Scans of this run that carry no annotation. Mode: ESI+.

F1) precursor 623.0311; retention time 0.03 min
m/z|norm. int.
245.9392|192
270.9802|173
287.9450|151
329.9501|143
349.9573|159
353.9537|173
365.8853|187
393.9743|209
413.9703|447
415.9673|200
475.9986|167
476.9911|178
477.9911|313
540.0059|749
541.0125|203
558.0161|239
558.1434|173
623.0252|999

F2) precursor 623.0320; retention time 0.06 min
m/z|norm. int.
123.9994|236
168.0040|178
263.9098|178
288.9315|269
289.9450|222
290.9374|231
310.9961|200
331.9576|143
336.9413|239
351.0314|211
351.9681|137
373.9629|134
395.9641|137
415.9621|261
477.9901|782
540.0076|546
558.0163|455
623.0334|999

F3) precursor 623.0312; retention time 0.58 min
m/z|norm. int.
112.8954|290
164.9233|255
169.0952|267
216.0861|259
293.0105|279
331.9464|271
351.9592|533
413.9762|326
416.9522|267
455.9821|477
457.9888|350
475.9938|322
477.9857|840
540.0061|744
541.0269|306
541.1196|298
558.0109|835
623.0274|999

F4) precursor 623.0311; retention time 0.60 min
m/z|norm. int.
136.0622|260
174.0343|205
248.9753|228
250.1215|222
292.9220|241
331.9497|273
348.1582|212
371.9634|228
393.9758|267
413.9794|222
415.9685|286
455.9877|350
456.0687|225
457.0158|228
477.9890|491
540.0047|873
541.0023|202
623.0322|999

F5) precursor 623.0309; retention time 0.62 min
m/z|norm. int.
101.9927|345
104.0081|288
136.0607|226
212.9157|288
245.9765|271
352.9445|267
393.9767|271
413.9835|325
455.9865|481
475.9946|317
477.9905|580
495.9945|255
520.0139|185
540.0038|999
541.0074|218
558.0137|498
602.5601|267
623.0278|810

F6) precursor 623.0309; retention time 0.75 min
m/z|norm. int.
186.9690|243
209.0698|258
287.9694|288
331.9507|243
352.9708|243
371.9998|254
393.9673|337
415.9692|509
416.9687|344
455.9923|464
457.9790|408
475.9899|445
477.9963|408
540.0037|999
540.9992|318
558.0145|580
602.0238|258
623.0250|980

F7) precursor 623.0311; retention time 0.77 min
m/z|norm. int.
112.0460|253
126.0643|272
136.0630|999
174.0370|377
270.9409|249
289.9455|287
329.6651|256
329.9576|339
332.0732|264
393.9760|351
415.9680|298
439.0340|245
439.9592|249
455.9894|321
477.9879|539
540.0088|860
558.0126|449
623.0320|995

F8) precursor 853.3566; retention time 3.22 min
m/z|norm. int.
135.0161|119
136.0830|119
171.0724|117
217.0801|127
230.1084|105
240.0982|115
242.1097|205
262.0692|171
318.1333|125
351.1918|109
361.1896|109
381.8042|107
407.1920|999
408.2040|173
522.2323|107
536.2313|169
552.2982|113
608.0430|109

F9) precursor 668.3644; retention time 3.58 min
m/z|norm. int.
105.0793|132
136.0714|201
183.1475|130
195.0743|201
212.1050|411
229.1548|999
230.1557|284
240.1013|169
294.1894|150
326.1666|165
424.2787|140
440.2519|277
441.2531|150
463.7169|136
483.1795|140
504.3896|136
571.2424|132
626.7573|138

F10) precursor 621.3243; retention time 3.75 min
m/z|norm. int.
130.0685|189
134.0477|195
141.1497|200
145.9942|200
278.1905|192
286.1404|316
320.1236|488
321.1261|248
327.2083|203
341.1727|302
387.1983|237
405.2155|522
413.9784|243
459.7655|200
477.9870|192
518.2875|237
540.0045|999
558.0237|316

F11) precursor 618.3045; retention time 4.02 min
m/z|norm. int.
119.0473|418
130.0663|375
133.0668|387
136.0771|843
155.1104|381
159.0918|406
228.1188|406
257.1880|512
282.1067|375
284.1778|418
336.9405|462
337.2007|418
351.9668|387
355.1292|387
397.1661|362
421.7234|443
477.9939|999
540.0074|805

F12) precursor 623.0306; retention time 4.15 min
m/z|norm. int.
125.9936|229
169.1263|213
186.1165|213
223.0878|238
226.1265|266
289.9425|222
336.9487|219
337.2188|222
339.2438|225
393.9718|250
396.2394|219
413.9821|285
476.0004|244
477.9900|488
540.0085|736
541.0167|294
558.0112|451
623.0302|999

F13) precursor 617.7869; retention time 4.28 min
m/z|norm. int.
99.9930|545
133.9717|686
180.0727|545
200.1476|646
231.0992|596
245.1169|616
295.0557|565
325.1260|605
355.1925|646
361.1153|999
377.2266|575
379.9301|676
415.1885|605
448.1229|565
453.2417|666
567.0165|575
579.1509|585
580.7928|636

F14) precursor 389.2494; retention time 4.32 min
m/z|norm. int.
102.0871|117
112.0858|87
130.9995|274
146.0229|115
146.0854|109
149.0243|442
157.0747|107
159.0039|103
199.1225|103
212.1188|103
214.0921|111
215.0909|119
238.0847|89
277.0675|149
284.2137|99
286.1169|111
313.2013|119
389.2493|999

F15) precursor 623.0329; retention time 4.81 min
m/z|norm. int.
156.0773|123
187.0614|114
243.1354|157
248.1481|176
257.1719|134
331.9595|121
349.9559|140
373.9675|121
415.9765|131
455.9813|183
475.9974|230
499.0284|121
520.3757|121
532.9525|118
540.0055|437
541.0078|176
558.0222|161
623.0275|999

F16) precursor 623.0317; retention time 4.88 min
m/z|norm. int.
84.0785|165
176.0701|167
229.1828|165
246.9785|195
268.9944|180
289.9496|330
331.9607|160
354.9530|152
393.9636|212
413.9691|152
415.9765|235
457.9790|307
461.9590|185
475.9873|257
477.9873|367
540.0056|999
619.3590|165
623.0272|822

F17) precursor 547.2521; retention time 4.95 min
m/z|norm. int.
84.0839|161
190.0530|155
199.0889|113
245.0765|103
248.9379|93
258.1674|151
267.1847|109
291.1184|230
353.1762|95
360.0343|103
371.9828|101
375.1371|95
375.1948|103
407.9700|105
457.0501|135
467.7060|109
528.6110|103
547.2492|999

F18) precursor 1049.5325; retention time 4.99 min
m/z|norm. int.
136.0762|190
263.1382|190
264.1440|73
299.1360|133
317.1878|87
327.1353|98
362.2099|352
363.2088|160
381.1807|65
426.2045|478
427.2050|132
497.2767|353
498.2826|207
525.2701|999
526.2748|399
527.2737|95
547.2486|186
548.2524|128

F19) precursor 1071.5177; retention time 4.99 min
m/z|norm. int.
201.1275|38
213.1247|38
263.1365|40
334.1449|46
362.2063|39
487.3653|47
498.2862|59
525.2722|155
527.2701|60
542.3113|46
545.2450|50
547.1596|43
547.2517|999
548.2554|469
549.0978|39
549.2606|62
674.3521|39
992.4426|38

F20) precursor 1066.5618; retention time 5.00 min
m/z|norm. int.
126.0621|107
239.1319|95
362.1988|93
426.1914|151
497.2693|259
515.8149|105
525.2703|999
526.2753|523
526.3785|100
527.2180|108
527.2615|132
544.2393|119
547.2526|770
548.2502|185
637.2912|93
740.2584|98
792.8094|115
816.1960|98

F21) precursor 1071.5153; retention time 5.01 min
m/z|norm. int.
130.0888|132
136.0760|60
235.1097|60
263.1450|64
371.1436|61
442.2052|62
446.2020|66
465.2213|60
498.2693|73
525.2696|161
526.2659|140
529.1870|65
547.2507|999
547.3506|59
548.2538|322
549.2652|132
584.2425|64
718.3673|62

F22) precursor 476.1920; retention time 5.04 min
m/z|norm. int.
65.9238|97
133.0735|122
140.0700|92
144.0776|95
171.0550|104
171.0921|808
171.1333|110
171.2215|109
172.0916|191
199.0855|999
199.1142|95
200.0865|92
228.0755|390
229.0764|191
230.0863|104
233.0507|107
240.0733|115
258.9920|105

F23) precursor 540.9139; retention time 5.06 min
m/z|norm. int.
136.0743|180
153.0006|208
200.9549|213
202.9519|170
210.0665|462
211.0712|127
235.1474|167
263.1383|122
352.9479|747
353.9538|146
354.9451|858
355.9510|116
379.0334|974
380.0382|195
381.0300|999
382.0352|194
538.9155|176
540.9136|517

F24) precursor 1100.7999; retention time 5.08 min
m/z|norm. int.
185.0521|61
408.4599|63
502.2795|68
538.9142|171
539.9116|95
540.9120|675
541.9135|254
542.9101|526
543.9127|213
544.9031|120
559.6893|65
560.8975|470
561.9009|255
562.8942|999
563.8957|193
564.8953|321
565.8864|175
580.9139|64

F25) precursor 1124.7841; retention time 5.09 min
m/z|norm. int.
120.0775|76
391.0688|68
443.0166|93
548.2458|102
562.8985|73
564.8826|166
578.9119|73
582.8758|273
584.8783|999
585.8766|389
586.3489|70
586.8762|338
587.8681|98
588.7485|77
604.8950|96
659.2664|74
709.2805|71
906.9592|129

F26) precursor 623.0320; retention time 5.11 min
m/z|norm. int.
125.9893|409
169.1056|373
194.1221|349
206.9712|451
222.0943|373
252.1536|379
269.9396|391
289.9416|583
311.9398|367
353.9575|367
354.9455|367
393.9626|632
416.9809|409
477.9908|788
516.9352|373
540.0112|963
558.0230|523
623.0350|999

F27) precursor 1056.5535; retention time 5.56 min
m/z|norm. int.
159.0923|92
258.1556|130
286.1572|144
350.1489|103
362.2073|183
363.2120|78
385.2241|362
410.2077|89
449.2181|189
450.2215|172
482.2704|90
509.2758|262
510.2746|91
520.2930|170
521.2904|129
548.2851|999
549.2887|393
550.2996|116

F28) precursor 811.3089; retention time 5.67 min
m/z|norm. int.
409.1617|49
425.1367|999
426.1410|369
427.1363|113

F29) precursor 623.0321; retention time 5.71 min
m/z|norm. int.
86.0973|234
177.0632|230
184.9604|190
210.0771|224
219.1360|196
409.1594|999
410.1637|535
411.1673|217
415.9628|308
455.9829|308
477.0033|244
477.9879|596
519.0029|227
540.0048|522
541.0141|268
558.0140|234
621.4113|610
623.0325|708

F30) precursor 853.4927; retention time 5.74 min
m/z|norm. int.
173.0863|120
173.1282|137
227.8995|132
279.1859|147
286.9448|132
409.1634|999
410.1638|248
456.7484|130
463.1088|125
470.1725|144
529.7313|164
536.9938|123
546.9665|140
632.8578|123
744.9549|144
778.3571|123
807.9987|310
833.0178|147

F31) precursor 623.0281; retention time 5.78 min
m/z|norm. int.
264.2636|292
278.8473|288
279.1262|262
282.2774|703
283.2796|478
353.9388|305
409.1640|364
413.9796|283
415.9767|283
476.0114|398
477.9839|271
512.4526|394
540.0002|999
540.0648|347
541.0201|368
558.0100|322
621.5276|267
623.0361|589

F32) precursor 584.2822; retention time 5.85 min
m/z|norm. int.
129.0976|112
136.0620|108
194.9344|94
210.0856|122
226.0487|124
228.1066|131
272.2086|98
283.1357|96
288.2426|83
327.1327|89
372.8458|96
391.9340|138
424.1759|115
444.4024|106
453.2121|90
457.9769|85
526.2370|121
584.2828|999

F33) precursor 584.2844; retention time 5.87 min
m/z|norm. int.
94.0647|83
136.0621|77
143.0810|91
158.9915|83
173.1283|74
184.0774|93
203.1059|71
232.1142|79
258.1580|77
297.0637|71
308.0341|83
318.1496|99
327.2552|76
386.2386|88
397.3680|73
424.2335|71
579.5915|83
584.2836|999

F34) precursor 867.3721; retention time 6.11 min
m/z|norm. int.
54.0290|46
123.1156|44
151.0059|50
171.1098|45
249.0133|42
394.7057|50
437.1920|98
437.2514|47
438.1890|64
452.2988|48
453.1108|50
453.1669|999
454.1700|396
455.1658|112
566.3307|57
599.0281|41
610.1525|42
768.5613|47

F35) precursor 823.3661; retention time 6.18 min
m/z|norm. int.
161.0232|117
184.0720|210
331.1938|129
410.1600|165
414.7029|126
437.1936|999
437.2483|131
438.1948|212
441.9631|119
462.0019|136
565.2953|126
622.0286|141
636.9605|122
637.0659|131
671.9492|119
705.1998|134
717.3666|143
772.0372|119

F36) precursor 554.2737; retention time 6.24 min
m/z|norm. int.
120.0836|18
127.0304|17
160.0614|18
186.1300|16
205.8089|18
215.0851|19
223.0611|22
238.1646|18
249.1199|17
287.1617|18
301.1822|16
320.1097|25
386.2253|21
431.7672|17
501.9769|19
526.2748|40
527.2735|66
554.2739|999

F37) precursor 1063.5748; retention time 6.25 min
m/z|norm. int.
159.0894|62
219.1477|49
286.1547|55
306.1608|52
334.1581|95
335.1635|88
346.2130|62
347.2128|70
385.2249|255
433.2239|231
434.2203|130
504.2993|212
505.3025|45
532.2894|999
533.2950|418
534.2979|73
535.3040|65
554.2783|45

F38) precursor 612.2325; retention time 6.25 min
m/z|norm. int.
124.1212|83
133.1011|72
180.0728|106
212.1102|76
264.2652|69
268.8705|75
336.1792|97
337.2747|79
353.1725|76
428.2059|66
530.9171|72
541.9434|75
554.2724|999
554.3350|82
555.2736|354
556.2946|122
556.3650|72
577.2917|87

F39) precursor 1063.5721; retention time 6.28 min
m/z|norm. int.
104.1076|115
117.0990|94
159.0918|173
214.9453|116
286.1548|154
288.1483|88
334.1613|94
340.1968|93
346.2167|154
385.2227|243
386.2155|116
433.2263|188
470.8800|100
504.2960|317
505.2993|196
532.2907|999
533.2951|602
534.2969|184

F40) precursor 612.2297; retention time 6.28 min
m/z|norm. int.
106.0494|114
121.1058|162
155.0138|146
189.0159|112
207.1400|110
254.1779|135
255.1550|135
296.1223|121
311.2557|142
326.1881|123
337.2633|265
337.2992|142
339.2830|130
347.0876|142
554.2739|999
555.2752|496
555.3576|110
556.2876|114

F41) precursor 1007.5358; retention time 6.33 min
m/z|norm. int.
346.2125|31
493.2791|114
515.2619|999
516.2668|425
517.2686|107
517.3179|37

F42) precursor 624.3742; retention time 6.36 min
m/z|norm. int.
100.0767|69
287.9528|67
295.1465|78
311.1156|69
311.2558|78
321.2027|75
370.8453|65
393.9607|89
413.9825|81
476.0034|125
477.9852|84
493.2949|99
532.2281|133
540.0072|306
558.0136|67
581.3446|65
585.2116|105
622.0279|999

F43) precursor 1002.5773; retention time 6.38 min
m/z|norm. int.
86.0937|111
195.0956|97
247.1430|114
296.1600|80
346.2105|168
347.2055|83
381.0488|81
394.2233|91
467.3024|81
475.9231|97
493.2783|149
494.2728|148
495.2929|128
515.2600|999
516.2671|115
532.2281|95
755.0758|81
943.9949|145

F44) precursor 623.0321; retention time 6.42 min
m/z|norm. int.
120.0777|397
147.9221|375
206.9685|391
246.9225|333
295.1552|317
358.8928|322
376.9685|333
395.9629|381
416.9826|328
455.9803|550
477.9847|449
532.3154|349
540.0109|999
541.0139|397
558.0143|529
578.9938|312
606.3388|317
623.0316|862

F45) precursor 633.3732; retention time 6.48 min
m/z|norm. int.
109.0655|143
168.0825|220
182.1021|129
185.1253|125
196.1131|121
198.1278|999
211.1362|123
235.1356|149
252.1758|140
286.1542|119
326.2183|213
327.2265|171
337.1918|301
354.2146|169
363.0545|125
390.2208|259
454.2864|202
616.3534|163

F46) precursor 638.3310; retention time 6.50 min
m/z|norm. int.
99.0433|69
129.1091|50
185.1335|50
198.1280|45
264.2685|60
274.0913|45
294.2848|61
306.0349|42
327.1653|46
424.2950|61
428.1989|43
495.9960|44
518.3013|43
554.2152|54
576.1559|51
593.2479|53
603.1855|52
638.3303|999

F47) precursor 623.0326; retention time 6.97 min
m/z|norm. int.
70.9419|331
92.9979|331
133.0876|342
192.1830|380
283.0211|564
290.9256|320
322.2833|369
341.3087|347
372.1598|326
392.8246|331
393.9720|342
409.3168|369
458.0714|380
493.1275|331
493.2334|342
540.0056|999
541.0209|429
623.0381|983

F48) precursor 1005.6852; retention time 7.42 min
m/z|norm. int.
104.1120|124
184.0719|155
234.8294|111
246.0920|124
271.3107|161
335.0247|109
451.2549|113
524.3715|999
525.3762|390
527.3660|133
546.3538|283
547.3448|400
582.3845|126
675.4055|111
859.6996|115
888.4841|126
918.4834|124
938.5505|113

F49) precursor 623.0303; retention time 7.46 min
m/z|norm. int.
104.1014|487
113.1321|478
140.0936|691
199.1337|478
242.0455|453
250.1971|427
286.1136|615
293.9812|649
324.2807|470
325.2515|435
419.1796|444
419.2407|461
503.2201|495
602.0334|453
620.4377|751
621.2648|461
621.3126|598
623.0350|999

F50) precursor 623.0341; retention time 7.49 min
m/z|norm. int.
103.0091|295
167.9135|408
184.0774|300
186.9690|278
206.9684|356
226.9793|313
227.9867|261
247.9385|287
282.0464|256
313.1418|252
393.9683|600
414.2253|278
475.9999|678
539.9973|691
558.0111|374
560.0359|269
579.3570|256
623.0338|999

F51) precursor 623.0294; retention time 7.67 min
m/z|norm. int.
249.1387|289
256.8278|261
289.9386|293
290.9523|293
315.1535|270
322.2329|270
351.9483|252
352.9410|298
373.9946|307
415.9730|335
477.9833|834
539.9600|280
540.0076|527
540.9952|293
558.0195|339
619.4371|435
621.4216|275
623.0291|999

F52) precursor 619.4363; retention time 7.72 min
m/z|norm. int.
229.9571|319
248.9821|380
260.9508|411
264.2687|693
291.9470|380
353.9654|392
366.1786|380
392.0331|331
449.5134|355
477.9982|564
492.8361|398
524.2243|331
540.0054|723
540.0577|386
558.0179|625
565.4565|313
605.8447|319
619.4409|999

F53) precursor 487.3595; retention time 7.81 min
m/z|norm. int.
95.0447|131
145.0972|115
166.8718|138
173.0837|113
184.0746|147
185.0792|228
197.1024|90
213.1101|113
245.0858|142
246.9753|151
249.9771|136
313.1944|102
329.1600|129
355.2076|102
391.3204|138
466.2798|111
472.2955|93
487.3564|999

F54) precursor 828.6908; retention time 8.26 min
m/z|norm. int.
124.9961|50
146.9841|31
184.0734|999
185.0742|85
186.0701|36
204.0859|65
264.2658|109
384.3800|42
618.6275|37
630.6177|111
648.6171|69
811.6819|42

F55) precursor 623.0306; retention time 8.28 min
m/z|norm. int.
168.1327|772
179.1140|727
184.0722|772
232.9814|670
266.1723|760
274.9215|636
275.0896|772
298.1957|681
353.9430|760
373.9492|681
408.1032|874
439.4232|897
439.4555|783
540.0106|999
558.0131|954
589.3235|704
603.5229|693
623.0308|988

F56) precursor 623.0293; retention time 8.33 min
m/z|norm. int.
204.9714|817
247.9448|504
269.9342|478
290.9219|539
293.2116|539
323.2043|591
336.9452|469
351.9808|574
352.9449|565
372.3013|495
393.9667|756
453.4072|504
477.9837|687
497.2806|521
540.0070|999
542.0269|582
544.6819|521
558.0171|469

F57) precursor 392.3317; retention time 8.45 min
m/z|norm. int.
91.0509|178
93.0592|169
125.0000|180
130.0641|200
132.0759|211
147.1037|200
150.0320|175
158.0981|203
164.0722|172
172.1134|594
177.1720|158
184.0721|444
264.3173|161
275.1556|164
287.1844|158
299.0889|164
322.2531|186
392.3307|999

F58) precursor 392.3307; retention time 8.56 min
m/z|norm. int.
67.8978|123
89.0626|131
105.0712|123
119.0821|245
121.1084|135
145.0878|133
146.0351|121
146.0953|225
158.0947|260
159.0993|154
159.1183|133
172.1121|358
174.1235|225
184.0755|214
186.1301|254
209.1389|123
364.3075|146
392.3308|999

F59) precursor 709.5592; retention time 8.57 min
m/z|norm. int.
175.1376|34
176.0649|38
184.0732|191
185.0785|42
211.0550|38
221.8575|40
282.2803|43
350.3542|32
351.2495|47
353.2657|394
354.2699|134
357.2376|39
368.2773|37
374.9949|32
377.9223|34
379.2815|999
380.2847|329
381.2904|44

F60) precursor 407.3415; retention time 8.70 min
m/z|norm. int.
82.0674|113
86.0936|97
87.0406|84
98.9879|100
124.9985|90
149.0168|113
163.0170|84
182.0833|248
183.0916|92
184.0741|289
184.1286|101
209.1044|90
212.8666|118
238.1493|105
264.2639|196
381.1752|90
389.2276|101
407.3423|999

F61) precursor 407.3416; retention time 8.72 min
m/z|norm. int.
80.0612|64
82.0639|49
86.0963|62
96.0922|48
98.9879|51
124.9976|48
126.0042|55
138.0566|53
142.9099|50
182.0846|97
183.0849|70
184.0706|173
221.9464|50
264.2684|136
264.3203|62
332.2004|54
361.2334|57
407.3424|999

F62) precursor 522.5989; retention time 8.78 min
m/z|norm. int.
82.0621|68
184.0741|138
209.0614|78
226.9255|78
256.2612|56
266.1429|70
270.3185|91
337.2775|71
367.2748|60
372.0292|56
378.2973|95
393.2579|61
413.3118|57
424.3074|56
425.3973|61
428.4531|59
465.4694|86
522.5958|999

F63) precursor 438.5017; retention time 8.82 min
m/z|norm. int.
146.0928|105
169.9651|96
184.0775|110
203.1060|94
238.2568|101
270.2708|94
299.2915|107
306.2263|94
326.3063|167
327.3457|98
339.2737|75
397.3088|128
419.3836|94
423.3375|119
435.3727|98
438.5049|999

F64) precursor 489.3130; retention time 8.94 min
m/z|norm. int.
82.0656|77
114.0856|70
120.0885|82
147.1229|70
175.1455|83
176.9892|88
194.9956|99
211.0521|83
240.2399|80
279.1519|99
307.0999|77
323.0650|79
369.3423|144
417.2368|68
420.1247|90
486.3463|99
487.3657|91
489.3123|999

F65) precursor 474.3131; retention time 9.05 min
m/z|norm. int.
59.9132|108
148.0430|131
182.1461|112
184.8875|99
206.1542|114
250.0611|628
251.0628|153
306.1255|686
307.1240|102
361.2729|114
362.1900|999
363.1907|292
368.3100|135
378.2470|102
418.2480|153
435.3231|114
471.3333|114
472.3723|128

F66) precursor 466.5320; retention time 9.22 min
m/z|norm. int.
104.1036|87
107.0899|84
109.0759|77
112.1112|71
182.1060|83
183.0434|114
184.0721|97
193.0796|66
234.0871|80
242.2848|115
252.0876|80
255.0059|80
258.0017|74
265.1063|77
409.0272|90
436.1571|68
445.3800|68
466.5347|999

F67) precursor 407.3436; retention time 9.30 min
m/z|norm. int.
101.0735|140
116.9825|115
121.0993|123
124.9977|198
139.0065|117
179.7957|119
184.0740|999
185.0782|206
221.9850|106
236.1658|111
254.0101|119
257.2296|106
264.2717|382
265.2703|315
266.2630|117
278.1311|113
378.0964|108
405.3209|106

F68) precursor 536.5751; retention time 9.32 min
m/z|norm. int.
82.0639|53
127.0641|47
137.1402|45
175.0166|50
183.0863|54
213.0146|51
227.0393|64
231.9598|50
264.2650|46
282.2774|87
284.2978|166
300.2896|46
354.3767|51
397.3748|47
522.5309|67
531.0502|50
534.4914|44
536.5732|999

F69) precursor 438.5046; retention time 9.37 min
m/z|norm. int.
95.0855|115
105.0671|85
109.1008|109
123.1157|118
156.0949|122
159.0116|81
192.0507|142
214.2495|89
225.0191|81
245.9489|92
270.3036|89
326.3072|115
341.3089|105
349.0682|126
392.3243|81
394.3941|96
410.3911|105
438.5009|999

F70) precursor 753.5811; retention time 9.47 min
m/z|norm. int.
86.0973|117
90.0860|127
125.0030|144
135.0462|121
138.8987|140
139.0674|129
184.0740|999
186.0813|240
189.1280|127
264.2727|127
279.1629|117
328.3278|119
494.5716|156
693.4408|197
694.5187|242
695.4852|170
695.5227|162
696.4519|123

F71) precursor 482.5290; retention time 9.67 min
m/z|norm. int.
85.1041|110
140.0724|133
152.0630|108
202.1042|120
228.2298|104
229.1105|106
240.2690|122
254.2836|216
256.2967|126
258.2697|114
287.3188|122
294.1176|108
311.1714|112
407.2798|112
464.5127|116
479.3417|104
480.5474|999
482.5282|789

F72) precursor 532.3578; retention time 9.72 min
m/z|norm. int.
89.0644|701
137.1145|973
166.0974|843
177.1082|831
210.1174|999
227.9717|662
284.2709|662
363.1595|726
418.2038|726
421.2296|792
485.2002|792
490.3279|792
495.0136|726
503.3542|701
511.9399|999
515.3323|688
526.2785|701
526.3469|662

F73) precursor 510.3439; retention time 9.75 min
m/z|norm. int.
153.0918|152
166.0922|380
174.1535|181
177.1150|186
274.2657|152
284.8073|147
329.6978|173
335.3160|186
339.2222|145
404.7444|152
492.5425|188
493.3343|150
507.3634|191
507.5192|175
507.5550|160
508.3663|199
508.5797|999
510.3480|188

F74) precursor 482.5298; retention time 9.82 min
m/z|norm. int.
135.1200|85
184.9792|79
226.2564|99
242.2405|92
242.2838|113
252.1630|79
254.2831|224
255.2864|83
256.3026|82
258.2768|86
286.2886|79
295.2539|82
342.2199|80
427.0220|88
467.3321|86
480.3824|123
480.5490|999
482.5304|742

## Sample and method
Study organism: Homo sapiens
Mass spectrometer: maXis
Preparation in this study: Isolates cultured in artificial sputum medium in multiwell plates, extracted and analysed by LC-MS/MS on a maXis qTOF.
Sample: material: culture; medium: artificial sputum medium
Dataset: CF Strains ASM Media
Repository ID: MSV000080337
